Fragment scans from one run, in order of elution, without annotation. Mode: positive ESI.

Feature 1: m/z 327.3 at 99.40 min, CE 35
```
214.1/3.03
250.2/5.79
282.2/100.00
300.2/3.03
310.2/76.37
```

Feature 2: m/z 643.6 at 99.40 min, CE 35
```
201.0/7.62
267.0/7.92
290.2/9.55
305.1/7.74
308.3/7.65
309.3/18.25
329.2/9.11
335.4/46.51
336.5/73.97
337.4/13.57
351.1/6.94
371.1/8.10
373.0/9.65
377.2/8.07
389.5/11.65
411.2/10.50
412.4/13.46
419.1/7.88
439.4/7.10
458.9/18.49
467.2/11.38
477.4/15.36
523.0/63.53
524.2/15.70
535.5/7.08
568.3/8.81
577.4/28.56
587.7/11.23
591.3/15.30
595.0/19.19
600.2/7.53
601.5/9.93
608.7/28.83
609.4/8.84
626.4/93.70
627.2/100.00
```

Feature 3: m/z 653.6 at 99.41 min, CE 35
```
189.0/4.55
190.9/5.59
201.1/9.66
205.0/6.34
215.2/11.32
219.1/14.15
229.3/8.16
233.1/5.98
265.4/9.58
299.3/4.12
313.2/4.06
316.9/4.93
319.4/7.55
333.4/3.85
341.1/5.05
351.1/5.80
355.3/10.94
359.3/4.75
369.3/5.58
371.3/7.19
373.2/8.62
383.3/45.46
385.4/4.85
389.3/18.38
395.0/5.10
401.2/14.89
403.4/7.56
407.0/12.20
443.5/3.78
445.4/5.77
523.6/4.35
565.4/3.77
599.8/5.42
617.7/3.92
619.4/6.96
635.5/100.00
```

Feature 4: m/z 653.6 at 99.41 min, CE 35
```
201.1/26.98
205.1/8.07
215.2/12.01
219.1/11.69
229.2/8.20
233.1/6.50
243.2/12.51
275.5/7.31
299.2/7.44
323.4/8.45
327.4/16.08
333.3/7.72
336.6/6.87
341.3/9.73
356.2/20.28
366.4/6.71
369.2/26.42
370.1/7.60
371.3/14.36
383.3/100.00
384.4/57.13
385.4/6.63
389.2/20.68
401.3/21.37
402.4/9.64
403.9/8.51
443.4/6.49
444.4/17.83
559.3/6.75
587.4/12.18
599.7/17.02
600.8/7.18
618.5/16.08
619.1/18.33
635.8/26.10
636.4/57.08
```

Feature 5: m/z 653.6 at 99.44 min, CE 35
```
186.8/9.14
191.0/6.68
201.1/16.25
215.1/10.69
219.0/5.83
229.2/5.13
233.1/5.90
321.2/5.35
323.2/10.68
327.2/4.83
333.2/5.72
337.0/4.04
355.4/13.54
369.2/8.96
371.2/10.11
373.3/6.35
383.4/80.81
387.3/4.63
389.3/23.55
401.2/22.47
403.1/10.13
406.4/5.08
407.1/10.22
439.4/13.53
443.5/3.99
455.5/4.68
471.6/5.52
535.0/4.43
551.4/3.96
567.2/5.72
590.4/4.81
594.9/5.62
599.6/5.11
603.7/7.74
607.2/5.11
635.5/100.00
```

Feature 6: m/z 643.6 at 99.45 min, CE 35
```
259.1/12.85
309.3/15.31
311.5/10.50
320.2/14.10
335.4/88.72
336.4/98.78
337.4/20.64
350.3/10.68
391.3/23.71
396.1/10.42
411.0/17.27
417.7/9.97
419.2/19.04
424.9/11.47
431.3/13.82
437.1/9.43
459.3/22.31
505.3/11.85
514.4/10.56
523.2/61.04
525.4/11.82
536.1/10.52
567.4/24.11
568.2/19.73
576.8/36.04
585.8/12.06
587.8/10.28
594.8/16.24
597.4/14.34
608.5/27.83
616.8/29.03
626.1/52.78
627.0/100.00
627.6/31.42
634.7/13.53
643.7/18.40
```

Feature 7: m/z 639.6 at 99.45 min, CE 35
```
219.0/4.41
247.2/4.95
249.3/6.44
265.3/9.12
282.3/76.12
333.4/19.82
369.2/6.27
370.3/5.29
371.2/18.41
372.4/11.54
387.0/5.83
388.6/7.80
389.3/35.60
390.3/18.68
406.0/3.92
406.8/27.71
408.0/12.87
437.4/3.18
591.2/3.92
594.7/100.00
604.6/4.54
611.7/10.78
612.6/6.33
621.4/35.42
622.5/50.73
623.3/11.27
```

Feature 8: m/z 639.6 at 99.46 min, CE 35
```
265.5/4.30
282.2/59.52
283.2/30.79
301.1/6.95
313.1/4.60
333.4/25.78
335.4/21.83
359.3/6.03
363.3/5.09
370.3/7.31
371.2/10.32
372.3/7.15
373.4/10.25
387.4/7.81
389.5/5.10
390.5/10.96
391.4/14.81
392.7/4.62
406.8/4.89
407.8/5.74
409.0/5.95
487.5/6.70
493.2/5.21
532.5/5.74
543.4/4.66
560.4/4.48
565.2/7.85
567.0/5.50
569.5/5.77
595.5/100.00
600.2/4.30
613.6/16.81
622.2/19.76
622.9/37.43
623.6/23.79
624.3/8.94
```

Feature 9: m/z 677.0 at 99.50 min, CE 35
```
269.0/19.19
285.1/33.62
325.0/23.11
340.3/14.51
341.2/16.17
346.3/14.77
347.5/15.28
370.9/19.64
409.2/36.96
419.3/15.54
423.4/15.72
463.5/15.30
471.2/15.21
486.4/25.44
497.3/16.58
517.3/20.24
518.8/21.30
519.6/15.30
545.2/21.75
556.3/15.83
573.8/32.13
575.3/14.55
576.6/22.47
577.4/27.93
581.4/15.62
588.3/38.84
595.4/27.61
605.2/26.34
617.0/39.67
619.2/26.98
621.2/24.10
635.3/21.37
640.5/85.01
658.5/100.00
659.5/45.70
676.7/20.45
```

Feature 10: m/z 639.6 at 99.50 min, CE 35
```
205.1/4.13
219.0/3.64
247.3/8.97
265.0/5.68
282.2/96.58
310.3/3.03
333.3/11.44
341.9/3.99
369.3/7.83
370.4/4.06
371.3/9.97
372.2/5.36
379.6/3.06
387.1/6.51
388.2/4.97
389.3/30.96
390.3/22.00
406.1/4.97
406.9/20.02
408.1/13.50
548.7/3.20
552.6/4.83
580.3/3.06
594.6/100.00
605.2/4.21
609.4/3.16
611.7/13.94
612.5/11.12
621.5/20.63
622.4/31.91
623.5/13.37
639.7/3.09
```

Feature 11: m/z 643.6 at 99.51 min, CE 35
```
191.0/7.60
236.9/9.69
260.9/11.76
287.4/7.81
296.3/14.70
308.5/12.34
325.3/8.75
327.2/8.13
335.5/64.26
336.4/62.89
337.5/6.81
339.3/10.63
355.1/19.23
383.4/7.41
391.0/7.21
411.1/8.01
414.3/7.14
418.8/12.76
428.4/9.49
435.9/9.38
439.1/8.42
459.3/9.22
472.1/6.22
510.3/10.94
523.2/55.27
529.7/6.42
535.5/14.06
551.4/6.32
557.5/10.65
563.0/8.53
584.4/6.82
591.1/7.97
598.7/11.79
601.5/11.72
626.0/30.00
627.2/100.00
```

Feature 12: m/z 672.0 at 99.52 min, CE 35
```
213.1/6.41
228.0/6.30
251.3/4.93
265.3/10.93
279.2/4.75
321.3/9.70
329.3/5.82
367.1/7.25
370.7/4.79
381.2/8.09
407.5/4.78
417.5/17.00
419.2/14.81
451.3/5.08
479.4/6.30
485.0/9.01
513.3/4.64
537.4/5.34
539.5/4.68
541.2/16.96
565.6/6.29
567.3/26.83
598.3/6.71
599.8/7.31
611.4/12.05
612.5/5.13
613.7/9.01
622.8/5.39
625.6/6.87
628.8/6.56
633.2/6.27
635.6/11.06
641.4/5.40
653.5/100.00
654.5/18.68
655.2/7.01
```

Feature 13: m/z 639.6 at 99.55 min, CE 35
```
187.2/4.03
201.0/3.68
247.1/6.38
249.4/3.12
264.8/4.16
282.3/100.00
293.2/3.11
333.4/19.23
365.4/3.79
369.3/6.54
370.5/8.28
371.3/17.48
372.3/13.22
387.2/8.59
389.3/52.93
390.2/34.28
406.8/31.40
408.0/25.59
594.7/91.16
604.5/5.14
611.5/9.23
612.6/10.90
621.4/42.24
622.5/41.89
```

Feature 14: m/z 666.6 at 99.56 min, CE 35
```
209.3/7.34
253.4/8.00
283.2/11.01
311.4/18.66
337.2/8.37
369.3/17.94
372.6/7.72
403.8/15.06
415.2/8.70
427.7/8.95
435.3/10.26
440.4/7.70
450.0/7.98
458.4/9.32
493.5/9.04
504.0/7.11
539.5/12.45
565.9/8.11
580.3/14.34
581.6/12.72
582.7/8.53
590.8/10.49
594.5/9.95
598.4/10.20
605.6/9.67
613.7/9.79
619.5/26.49
622.3/18.04
632.3/13.32
633.2/8.48
634.6/7.86
637.5/11.01
639.7/13.66
649.5/40.31
650.4/100.00
651.4/20.90
```

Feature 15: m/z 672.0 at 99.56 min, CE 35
```
265.3/9.44
310.9/9.70
327.9/12.11
391.1/7.41
400.7/16.66
417.5/8.81
419.3/20.34
439.7/12.35
477.1/10.77
483.4/19.41
485.4/8.53
503.0/11.17
567.3/10.80
569.2/7.61
571.4/8.44
582.6/11.18
583.5/7.91
585.3/8.68
593.5/14.75
597.6/16.26
604.4/17.82
611.5/32.62
613.8/10.50
614.9/12.27
618.0/7.98
620.2/8.65
625.7/29.30
626.7/7.99
628.6/7.92
629.3/9.73
635.9/16.64
636.7/8.29
639.9/14.51
653.4/100.00
654.6/26.73
655.4/23.43
```

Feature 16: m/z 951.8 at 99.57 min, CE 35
```
309.1/3.24
431.1/9.32
461.2/4.05
645.5/3.51
697.7/3.60
701.6/8.03
877.9/4.46
933.3/16.93
935.8/100.00
```

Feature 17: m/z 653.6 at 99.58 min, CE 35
```
191.0/10.14
201.0/20.54
205.1/16.86
215.0/22.17
219.0/16.54
229.2/10.22
232.9/17.15
247.1/8.39
258.0/8.81
265.3/13.73
300.9/7.75
327.1/9.77
341.2/10.91
342.3/8.20
351.0/9.62
355.4/22.01
356.1/12.01
369.3/12.41
371.4/15.20
373.4/15.80
383.3/100.00
384.3/34.94
388.3/10.99
389.4/24.26
401.3/55.27
402.2/14.27
407.0/12.40
408.1/11.86
411.3/11.43
444.8/8.74
573.4/11.84
599.5/8.23
619.2/11.07
635.5/11.14
636.6/94.34
637.3/18.42
```

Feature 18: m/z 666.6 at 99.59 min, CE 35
```
283.3/32.62
310.6/49.93
311.4/12.90
340.9/13.04
400.7/17.09
410.9/16.48
422.9/21.34
428.2/11.77
435.3/29.30
443.0/19.92
445.5/19.92
471.3/11.77
510.3/18.75
520.0/11.66
536.1/20.20
541.6/15.47
568.7/13.06
573.3/15.98
580.4/16.46
583.3/12.39
594.4/19.42
596.3/18.23
598.5/18.38
599.4/13.26
601.0/30.57
601.9/12.70
603.2/15.12
605.6/13.71
610.3/28.81
619.0/22.92
619.9/14.38
625.7/22.18
632.6/15.00
633.5/15.54
650.4/100.00
651.4/16.77
```

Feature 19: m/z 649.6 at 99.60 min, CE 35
```
187.1/3.48
237.1/4.14
245.3/14.78
253.5/4.29
255.1/5.61
291.4/3.18
310.9/6.84
319.0/5.82
323.2/11.51
349.4/3.18
351.5/8.98
356.2/3.36
363.2/3.49
369.3/31.49
382.7/3.10
391.5/3.24
413.3/17.72
449.5/3.59
463.6/3.65
465.2/3.37
467.4/8.72
491.2/4.16
537.2/3.34
544.3/4.30
547.2/8.01
565.7/3.17
575.6/100.00
589.3/6.99
591.4/4.39
592.6/19.45
593.4/44.36
599.6/3.36
603.4/13.66
613.5/7.71
621.4/5.42
631.5/42.80
```

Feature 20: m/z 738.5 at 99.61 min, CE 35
```
598.7/26.25
599.5/100.00
```

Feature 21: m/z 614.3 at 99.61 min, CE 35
```
180.3/4.55
221.1/4.26
224.2/3.60
237.2/4.22
286.9/4.24
305.2/6.30
307.4/41.87
308.7/5.79
349.3/7.86
358.4/3.71
359.3/4.32
396.9/4.11
413.0/5.98
415.3/24.00
441.2/4.97
463.5/5.47
478.6/4.33
479.3/4.62
482.4/4.36
483.5/4.95
509.5/7.75
521.3/9.03
525.5/3.61
532.7/4.46
537.0/5.17
539.4/5.49
547.5/5.62
555.9/6.54
565.3/6.49
567.3/3.75
568.2/14.43
578.2/3.64
579.3/7.35
595.6/26.54
596.5/30.22
597.3/100.00
```

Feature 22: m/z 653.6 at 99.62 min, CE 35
```
201.0/21.57
215.0/22.81
219.0/11.28
229.0/6.79
243.2/6.14
266.3/9.43
299.1/10.87
305.4/8.40
313.3/9.79
327.3/8.42
333.3/8.99
341.2/10.02
346.1/6.98
351.2/9.59
355.4/22.78
356.4/6.34
369.5/14.69
371.2/11.69
373.2/6.84
383.3/100.00
384.1/17.20
389.2/18.53
391.0/6.40
401.2/29.05
432.1/6.71
443.3/7.74
471.3/6.58
524.4/8.47
543.4/6.35
591.2/7.42
599.6/7.84
600.6/16.67
605.4/9.50
619.5/6.79
635.4/10.54
636.5/70.90
```

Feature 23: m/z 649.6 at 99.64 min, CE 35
```
239.2/4.32
257.0/4.23
295.2/6.65
311.3/6.59
323.0/5.78
327.2/4.86
351.2/15.38
365.2/3.97
367.4/5.94
369.4/55.18
380.2/3.86
417.4/6.28
443.4/7.92
445.4/3.96
455.4/3.85
467.6/5.13
475.4/22.63
490.8/10.65
491.5/5.22
517.6/4.93
547.5/8.40
553.5/3.86
561.1/5.67
575.1/14.32
575.7/100.00
585.3/14.21
586.7/8.23
589.4/17.92
591.4/8.20
593.3/44.65
599.1/9.00
603.5/9.24
613.3/11.41
631.4/82.47
632.5/12.79
649.6/10.77
```

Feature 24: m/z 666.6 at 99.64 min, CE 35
```
189.2/10.28
241.2/8.79
283.3/11.10
311.2/8.80
319.6/8.42
373.1/12.21
385.5/8.29
389.6/10.46
407.9/20.58
423.1/9.25
435.0/9.13
454.3/8.27
470.7/13.42
482.6/8.86
485.1/8.45
488.8/15.73
545.6/9.15
552.6/20.50
579.1/8.43
580.4/15.83
590.6/8.64
598.2/9.72
607.4/9.66
610.1/18.01
615.0/16.72
619.1/17.05
623.5/10.70
624.8/9.99
625.6/14.54
631.9/14.97
633.1/35.01
641.0/8.58
646.5/10.61
649.9/67.72
650.6/100.00
651.3/12.24
```

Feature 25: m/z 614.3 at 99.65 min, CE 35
```
227.3/4.42
267.4/9.84
268.1/4.83
282.3/6.83
283.1/5.22
298.3/4.83
299.3/4.44
305.5/5.85
307.3/34.74
332.7/8.33
335.7/6.01
352.1/14.97
353.0/4.86
359.3/5.62
365.1/5.16
378.4/4.60
381.1/4.81
398.3/6.68
411.3/7.03
415.2/15.43
427.0/8.73
484.4/4.79
509.5/13.75
540.3/4.57
551.4/5.15
553.6/5.98
555.4/5.61
563.5/5.63
564.7/12.18
565.6/8.15
568.8/9.76
569.6/11.27
578.4/8.76
595.6/20.72
596.4/32.86
597.3/100.00
```

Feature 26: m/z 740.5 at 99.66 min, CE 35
```
598.7/27.59
599.5/100.00
722.4/3.99
```

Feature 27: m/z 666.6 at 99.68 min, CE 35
```
305.0/19.85
311.4/66.11
341.2/17.10
348.9/20.56
374.1/14.15
380.2/13.62
382.1/17.77
400.0/14.88
404.2/14.83
427.6/17.19
494.5/15.64
503.5/30.93
530.8/12.46
534.3/20.20
542.1/22.07
544.6/12.76
546.2/18.57
553.6/20.52
554.4/13.65
560.6/12.33
585.4/24.98
592.2/28.12
599.3/19.85
609.2/39.75
610.7/25.12
616.5/29.17
617.2/20.03
620.6/14.45
622.2/12.61
630.4/54.10
634.5/18.23
642.0/22.49
648.3/100.00
649.2/64.40
650.4/19.91
655.5/32.91
```

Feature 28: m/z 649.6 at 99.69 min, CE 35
```
255.0/3.80
256.2/4.06
263.2/7.45
311.1/4.14
323.3/6.32
341.3/5.51
351.3/7.86
367.4/4.09
369.3/26.71
385.3/6.70
396.9/4.67
419.2/3.69
421.4/3.96
423.3/5.72
435.3/3.69
449.6/5.28
473.4/3.94
547.4/3.62
575.6/100.00
589.4/3.85
592.9/19.64
593.6/20.48
603.8/4.24
613.1/7.28
613.8/5.04
631.3/52.44
632.5/4.13
649.7/3.56
```

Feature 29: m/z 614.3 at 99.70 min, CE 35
```
223.1/6.82
248.4/5.93
271.1/7.73
283.2/5.70
307.4/29.59
308.4/23.61
314.9/11.33
319.5/6.77
333.4/9.86
335.8/12.26
365.4/5.42
406.9/9.84
409.3/7.41
415.1/14.81
424.4/5.05
439.3/6.63
441.8/14.75
451.5/7.97
487.9/5.35
501.4/5.98
512.3/7.65
535.2/8.17
537.5/10.05
539.4/8.48
541.4/5.17
550.4/6.32
553.3/6.89
554.4/5.84
567.7/6.84
568.6/16.88
572.3/5.43
578.5/5.81
579.3/20.80
595.6/57.81
596.5/48.95
597.3/100.00
```

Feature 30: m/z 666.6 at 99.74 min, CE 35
```
289.3/6.60
293.0/9.75
311.5/9.05
313.2/6.45
329.2/8.31
339.0/8.61
349.5/10.44
385.1/6.27
388.4/9.37
389.5/14.86
406.6/7.93
415.2/6.43
417.3/6.65
419.3/7.40
421.2/6.66
425.2/8.09
439.2/9.85
461.1/6.84
475.2/6.48
485.2/10.00
486.8/6.60
529.1/8.40
536.5/10.15
537.3/8.89
551.6/7.03
559.6/8.57
562.8/13.16
565.2/10.24
576.8/12.74
579.6/10.62
593.4/8.75
600.0/6.60
607.4/17.27
635.5/8.84
649.4/100.00
650.7/27.22
```

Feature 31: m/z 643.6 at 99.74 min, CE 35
```
207.9/5.46
256.8/5.27
295.8/4.17
308.3/3.87
310.1/3.63
335.4/100.00
336.3/22.07
347.1/4.68
387.3/4.29
427.4/3.91
441.3/7.07
443.4/3.28
447.7/4.59
451.2/3.29
459.2/3.85
479.5/3.30
493.7/3.88
495.1/3.34
503.5/3.45
511.5/4.08
514.4/4.09
515.5/5.50
525.5/7.04
555.3/3.44
569.5/9.17
572.8/6.65
585.5/7.24
586.9/6.06
597.6/11.33
607.4/8.39
608.3/5.49
611.2/4.08
612.0/3.81
615.6/3.31
620.4/3.53
625.5/49.46
```

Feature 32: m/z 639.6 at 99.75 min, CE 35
```
311.4/4.43
369.3/8.54
371.4/21.96
373.3/3.63
387.1/7.42
389.3/100.00
406.9/46.29
419.4/4.76
565.5/4.34
579.5/5.60
611.6/40.48
620.6/3.50
621.4/85.16
622.4/5.83
```

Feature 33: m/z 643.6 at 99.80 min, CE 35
```
207.1/5.14
213.9/3.24
230.1/3.69
257.2/3.16
268.3/4.15
282.1/4.39
335.5/100.00
336.5/51.42
341.4/3.02
355.1/4.67
371.0/9.49
372.1/6.48
388.3/5.57
391.3/4.14
399.3/3.92
408.0/4.17
421.2/11.44
451.4/3.53
455.0/5.05
513.5/4.94
515.3/7.83
522.1/5.29
540.6/3.92
554.6/3.18
555.5/8.54
562.2/3.07
567.1/4.63
569.4/5.67
597.9/17.05
601.9/6.86
611.6/3.05
615.8/4.01
625.0/17.87
625.8/30.66
627.1/7.14
643.7/6.54
```

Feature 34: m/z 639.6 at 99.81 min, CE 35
```
205.1/3.76
243.1/5.10
283.4/3.77
284.3/4.45
311.4/4.15
319.0/4.05
331.2/4.15
343.1/5.23
353.5/5.12
359.4/4.40
369.3/12.83
371.3/26.68
373.4/5.57
387.3/9.03
389.3/81.69
406.3/10.81
407.0/44.97
430.2/3.25
451.2/3.83
479.5/3.09
549.3/4.26
551.5/6.21
552.6/3.01
569.5/3.99
579.6/7.28
581.3/4.34
589.7/3.42
593.2/14.09
603.5/5.39
611.5/31.23
620.9/13.68
621.7/100.00
```

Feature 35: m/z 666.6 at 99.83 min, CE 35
```
225.3/7.28
264.9/6.96
269.0/6.94
312.3/6.72
337.1/27.78
340.5/7.23
350.7/5.77
387.0/13.42
389.3/25.54
403.3/8.17
407.1/6.62
417.3/17.81
431.2/7.12
435.3/11.90
439.5/8.48
491.1/10.85
505.3/6.30
506.0/7.04
509.1/7.97
517.3/7.26
519.3/6.12
523.2/5.69
533.3/6.41
551.4/14.62
579.5/11.92
593.3/17.38
608.5/8.69
611.6/15.50
621.4/22.30
626.0/9.97
631.4/7.21
632.4/6.19
633.7/12.72
635.4/25.78
649.4/100.00
650.5/10.02
```

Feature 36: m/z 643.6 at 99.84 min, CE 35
```
253.2/3.06
282.6/3.27
308.3/7.57
335.4/100.00
336.4/33.69
390.0/3.53
453.3/3.12
466.6/5.58
495.3/3.18
576.3/3.02
585.0/3.14
597.5/6.49
625.2/19.63
643.6/5.79
```

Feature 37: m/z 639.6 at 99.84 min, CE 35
```
187.1/3.73
251.3/4.17
317.2/3.09
369.3/17.43
370.9/4.25
371.5/17.43
373.2/4.56
387.1/11.08
387.7/3.28
389.3/90.23
403.4/3.63
406.2/8.18
407.1/38.84
435.1/3.22
466.6/3.11
479.5/4.19
507.2/3.21
527.6/3.30
549.4/4.97
551.3/3.80
554.4/5.94
563.2/5.06
565.2/5.53
567.0/3.21
579.5/5.08
589.4/3.35
593.4/8.04
611.4/41.89
621.4/100.00
622.5/5.61
```

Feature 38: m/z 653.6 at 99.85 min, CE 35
```
187.0/5.92
201.0/18.65
205.0/7.59
215.1/9.42
219.0/13.20
229.2/7.04
233.1/6.52
243.1/5.78
299.3/5.84
313.2/5.27
317.2/5.73
319.2/6.15
323.4/13.06
327.1/6.44
333.3/6.24
335.6/4.92
351.1/6.72
355.4/7.62
369.2/11.27
373.1/6.57
383.3/86.57
389.2/31.32
401.3/27.88
407.0/4.89
439.4/13.82
443.3/9.17
453.4/5.26
471.3/5.52
578.4/7.78
593.4/6.67
599.5/5.03
603.6/6.73
607.4/5.70
617.4/4.90
621.5/4.99
635.5/100.00
```

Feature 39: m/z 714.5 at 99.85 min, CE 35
```
573.6/100.00
695.8/4.86
696.6/3.65
697.7/3.45
```

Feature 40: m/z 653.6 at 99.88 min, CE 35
```
186.9/11.15
191.1/7.75
200.9/20.30
215.0/12.92
219.1/17.22
229.3/6.70
243.0/8.04
257.1/6.22
271.0/8.44
313.2/6.19
319.3/9.41
333.3/6.76
341.3/6.07
351.0/10.03
355.2/20.79
369.3/12.77
373.0/5.79
383.3/86.57
389.2/19.49
400.4/5.57
401.4/33.72
403.3/8.34
407.1/8.22
418.4/8.11
439.4/9.55
471.5/8.63
579.4/13.55
593.4/5.72
598.3/6.19
599.7/11.63
607.5/6.34
608.4/6.34
617.5/13.44
635.0/27.98
635.6/100.00
636.5/13.59
```

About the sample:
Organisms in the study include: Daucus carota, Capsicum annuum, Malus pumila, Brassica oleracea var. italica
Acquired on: LTQ-FT (Thermo Fisher Scientific)
Sample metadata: isolate: KDRI2022_SE62_KP011; organism: Citrus sinensis; tissue: peeled fruit
Project: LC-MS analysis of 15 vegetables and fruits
